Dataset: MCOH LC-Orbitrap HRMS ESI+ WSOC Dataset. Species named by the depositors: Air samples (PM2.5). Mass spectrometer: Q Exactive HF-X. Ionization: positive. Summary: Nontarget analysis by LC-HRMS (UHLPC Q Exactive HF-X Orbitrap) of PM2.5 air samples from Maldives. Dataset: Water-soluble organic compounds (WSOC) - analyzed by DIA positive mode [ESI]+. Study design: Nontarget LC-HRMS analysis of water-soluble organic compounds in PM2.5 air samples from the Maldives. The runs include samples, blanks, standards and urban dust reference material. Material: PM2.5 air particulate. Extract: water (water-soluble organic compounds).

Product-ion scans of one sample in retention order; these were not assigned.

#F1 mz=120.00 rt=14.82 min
50.015 253
51.023 202
53.039 376
55.055 337
58.065 292
59.049 440
59.073 234
60.045 273
65.039 549
67.054 326
79.059 578
81.077 233
91.059 999
93.074 282
95.053 418
103.056 249
105.046 368
105.071 498

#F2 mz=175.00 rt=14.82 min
55.055 94
57.070 118
65.039 381
67.054 93
72.044 97
79.059 92
81.077 127
91.059 249
93.074 89
95.053 81
95.090 115
105.071 119
107.087 88
115.054 83
119.049 999
119.085 115
120.052 92
149.023 117

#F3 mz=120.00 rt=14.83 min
50.015 355
51.023 276
53.039 405
55.054 309
58.065 186
59.049 384
60.045 240
65.039 481
67.054 301
69.070 155
79.059 583
81.077 172
91.059 999
93.074 266
95.053 505
103.056 290
105.046 452
105.071 508

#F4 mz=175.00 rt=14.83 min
55.054 120
57.070 125
65.039 394
67.054 112
72.044 103
79.059 93
81.077 129
91.059 250
93.074 102
95.053 86
95.090 127
105.071 129
107.087 96
115.054 99
119.049 999
119.085 119
120.052 93
149.023 104

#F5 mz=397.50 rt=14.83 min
53.039 17
55.054 11
59.061 883
60.064 20
69.034 27
77.041 62
79.059 109
91.059 52
93.074 50
95.053 20
103.057 66
105.046 15
105.071 999
106.074 94
119.049 21
121.065 74
129.055 17
147.065 18

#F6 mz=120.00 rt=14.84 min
50.015 360
51.023 301
53.039 484
55.055 287
58.065 153
59.049 361
60.045 195
65.039 466
67.054 271
77.041 200
79.059 601
81.077 188
91.059 999
93.074 305
95.053 536
103.057 302
105.046 505
105.071 559

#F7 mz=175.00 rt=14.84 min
55.054 92
57.070 86
65.039 352
67.054 101
69.070 79
72.044 93
79.059 80
81.077 120
91.059 230
93.074 87
95.053 78
95.090 122
105.071 117
107.087 93
115.054 79
119.049 999
119.085 114
120.052 90

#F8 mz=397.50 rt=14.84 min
53.039 16
59.061 824
60.064 19
69.034 29
77.041 59
79.059 105
91.059 45
93.074 41
95.053 18
103.056 57
105.046 15
105.071 999
106.074 92
119.049 20
121.065 76
129.055 17
147.065 17

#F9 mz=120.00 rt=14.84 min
50.015 376
51.023 261
53.039 446
55.055 255
58.065 153
59.049 319
60.045 185
65.039 436
67.054 276
77.041 181
79.059 600
81.077 172
91.059 999
93.074 295
95.053 494
103.056 288
105.046 477
105.071 498

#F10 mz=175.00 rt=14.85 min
55.054 109
57.070 81
65.039 328
67.054 102
69.070 76
72.044 95
79.059 92
81.077 131
91.059 234
93.074 93
95.053 81
95.090 123
105.071 122
107.087 95
115.054 91
119.049 999
119.085 105
120.052 93

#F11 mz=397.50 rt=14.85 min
53.039 17
59.061 825
60.064 17
69.034 27
77.041 60
79.059 105
91.059 45
93.074 44
95.053 18
101.062 11
103.056 66
105.046 15
105.071 999
106.074 95
119.049 21
121.065 74
129.054 17
147.065 20

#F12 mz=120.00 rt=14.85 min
50.015 350
51.023 299
53.039 414
55.054 276
58.065 173
59.049 373
60.045 232
65.039 431
67.054 299
77.041 159
79.059 620
81.077 191
91.059 999
93.074 280
95.053 494
103.056 266
105.046 458
105.071 477
